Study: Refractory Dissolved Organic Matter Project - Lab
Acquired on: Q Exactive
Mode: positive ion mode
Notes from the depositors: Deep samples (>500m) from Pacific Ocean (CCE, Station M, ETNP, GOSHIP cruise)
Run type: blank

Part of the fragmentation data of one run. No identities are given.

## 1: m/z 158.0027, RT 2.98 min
{97.007, 181}
{106.991, 168}
{125.002, 999}
{130.008, 32}
{148.018, 48}
{158.002, 71}

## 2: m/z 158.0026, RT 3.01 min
{97.007, 205}
{106.992, 169}
{125.002, 999}
{143.013, 32}
{148.018, 49}
{158.003, 87}

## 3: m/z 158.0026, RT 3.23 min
{97.007, 216}
{106.991, 167}
{125.002, 999}
{130.007, 32}
{148.018, 51}
{158.003, 73}

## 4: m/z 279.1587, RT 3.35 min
{62.998, 140}
{78.872, 138}
{81.951, 170}
{108.878, 154}
{120.080, 420}
{149.023, 999}
{149.935, 162}
{221.116, 160}
{234.135, 156}
{272.941, 156}
{279.158, 465}

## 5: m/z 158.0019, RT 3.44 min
{97.007, 188}
{106.991, 164}
{125.002, 999}
{148.018, 44}
{158.002, 75}

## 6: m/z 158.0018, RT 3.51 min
{97.007, 194}
{106.991, 176}
{125.002, 999}
{130.008, 33}
{148.018, 60}
{158.002, 79}

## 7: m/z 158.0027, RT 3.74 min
{97.007, 190}
{106.991, 155}
{125.002, 999}
{148.018, 52}
{158.002, 71}

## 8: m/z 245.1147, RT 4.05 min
{52.979, 48}
{60.932, 53}
{64.977, 43}
{72.979, 51}
{90.020, 54}
{105.103, 56}
{130.126, 51}
{164.871, 52}
{165.042, 255}
{179.879, 52}
{195.809, 54}
{199.109, 53}
{205.074, 227}
{223.084, 262}
{225.140, 54}
{227.124, 64}
{245.115, 999}

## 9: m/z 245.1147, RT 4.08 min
{70.887, 110}
{75.103, 127}
{83.926, 118}
{133.016, 210}
{139.135, 124}
{147.032, 279}
{158.955, 146}
{165.043, 999}
{183.053, 132}
{205.074, 509}
{205.906, 129}
{209.072, 137}
{223.084, 689}
{227.124, 413}

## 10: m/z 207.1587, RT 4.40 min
{51.997, 448}
{56.038, 415}
{60.938, 537}
{60.954, 397}
{106.994, 435}
{119.050, 443}
{147.079, 999}
{147.116, 542}
{149.894, 460}
{165.090, 510}
{189.089, 552}

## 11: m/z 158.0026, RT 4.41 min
{97.007, 207}
{106.991, 179}
{125.002, 999}
{130.007, 40}
{148.018, 76}
{158.002, 74}

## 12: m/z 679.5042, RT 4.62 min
{114.090, 89}
{209.164, 255}
{226.191, 40}
{228.158, 90}
{322.248, 461}
{339.274, 87}
{340.258, 69}
{341.242, 160}
{434.352, 42}
{435.331, 336}
{452.360, 60}
{453.342, 56}
{454.327, 70}
{548.413, 349}
{559.297, 27}
{566.421, 168}
{661.497, 628}
{679.508, 999}

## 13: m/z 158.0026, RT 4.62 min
{97.007, 200}
{106.991, 165}
{125.002, 999}
{130.007, 50}
{148.018, 85}
{158.002, 73}

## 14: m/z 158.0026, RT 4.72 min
{97.007, 222}
{106.991, 165}
{125.002, 999}
{130.007, 46}
{143.012, 32}
{148.018, 81}
{158.002, 54}

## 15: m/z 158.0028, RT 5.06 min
{97.007, 192}
{106.991, 174}
{125.002, 999}
{130.008, 40}
{148.018, 51}
{158.002, 74}

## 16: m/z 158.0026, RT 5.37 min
{97.007, 212}
{106.991, 158}
{125.002, 999}
{130.007, 32}
{148.018, 62}
{158.003, 49}

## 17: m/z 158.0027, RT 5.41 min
{97.007, 171}
{106.991, 149}
{125.002, 999}
{130.008, 39}
{148.018, 62}
{158.002, 71}

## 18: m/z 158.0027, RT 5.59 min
{97.007, 190}
{106.991, 164}
{125.002, 999}
{130.008, 42}
{148.018, 72}
{158.002, 72}

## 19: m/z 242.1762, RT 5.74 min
{60.091, 295}
{97.034, 274}
{97.039, 326}
{124.918, 311}
{161.131, 963}
{179.142, 999}
{207.137, 506}
{214.216, 859}
{217.759, 330}
{225.148, 598}
{242.175, 955}

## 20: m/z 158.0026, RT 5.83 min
{97.007, 207}
{106.991, 173}
{125.002, 999}
{130.007, 30}
{143.012, 31}
{148.018, 75}
{158.002, 77}

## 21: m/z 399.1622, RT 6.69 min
{50.016, 61}
{62.946, 48}
{68.098, 50}
{82.066, 51}
{99.898, 54}
{153.846, 54}
{209.078, 277}
{211.114, 55}
{213.072, 306}
{295.114, 628}
{299.107, 305}
{399.161, 999}

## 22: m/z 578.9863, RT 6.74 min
{66.086, 58}
{71.040, 67}
{79.098, 65}
{87.089, 58}
{116.053, 158}
{118.113, 64}
{147.009, 60}
{148.025, 113}
{149.193, 72}
{154.158, 65}
{177.817, 65}
{196.103, 66}
{204.792, 64}
{230.254, 64}
{316.206, 95}
{413.263, 61}
{461.981, 647}
{463.982, 999}

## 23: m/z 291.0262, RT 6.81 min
{51.898, 26}
{99.952, 42}
{100.075, 130}
{108.946, 24}
{133.860, 24}
{141.008, 26}
{158.978, 254}
{159.986, 42}
{173.131, 27}
{185.979, 26}
{187.009, 384}
{209.023, 26}
{227.082, 107}
{229.897, 28}
{232.118, 53}
{265.105, 30}
{279.115, 31}
{291.025, 999}

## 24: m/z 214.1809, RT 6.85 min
{66.890, 41}
{86.983, 41}
{98.061, 41}
{147.115, 62}
{155.200, 50}
{167.075, 46}
{172.075, 54}
{182.153, 51}
{186.185, 79}
{188.996, 43}
{196.133, 46}
{197.153, 71}
{199.062, 48}
{200.071, 85}
{214.179, 999}

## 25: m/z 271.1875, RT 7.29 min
{240.231, 554}
{254.248, 82}
{271.187, 999}

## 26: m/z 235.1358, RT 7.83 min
{51.961, 543}
{76.001, 567}
{99.016, 552}
{123.968, 545}
{175.074, 999}
{177.103, 540}
{178.133, 594}
{204.225, 609}
{207.030, 552}
{207.052, 863}
{207.137, 716}
{217.157, 633}

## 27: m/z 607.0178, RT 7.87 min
{88.021, 34}
{116.052, 265}
{148.024, 277}
{415.041, 32}
{417.044, 51}
{490.011, 600}
{492.013, 999}
{526.987, 31}

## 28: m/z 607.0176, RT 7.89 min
{67.979, 55}
{68.954, 51}
{88.888, 58}
{94.080, 65}
{114.937, 59}
{116.052, 241}
{121.045, 52}
{145.827, 49}
{148.025, 306}
{213.997, 53}
{262.024, 54}
{280.708, 50}
{367.058, 54}
{417.043, 119}
{486.050, 55}
{490.012, 564}
{492.013, 999}
{575.905, 52}

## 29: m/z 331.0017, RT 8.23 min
{98.984, 999}
{116.994, 104}
{174.992, 90}
{176.989, 180}

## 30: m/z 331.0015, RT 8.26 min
{98.984, 999}
{100.988, 32}
{116.994, 114}
{174.992, 90}
{176.988, 177}
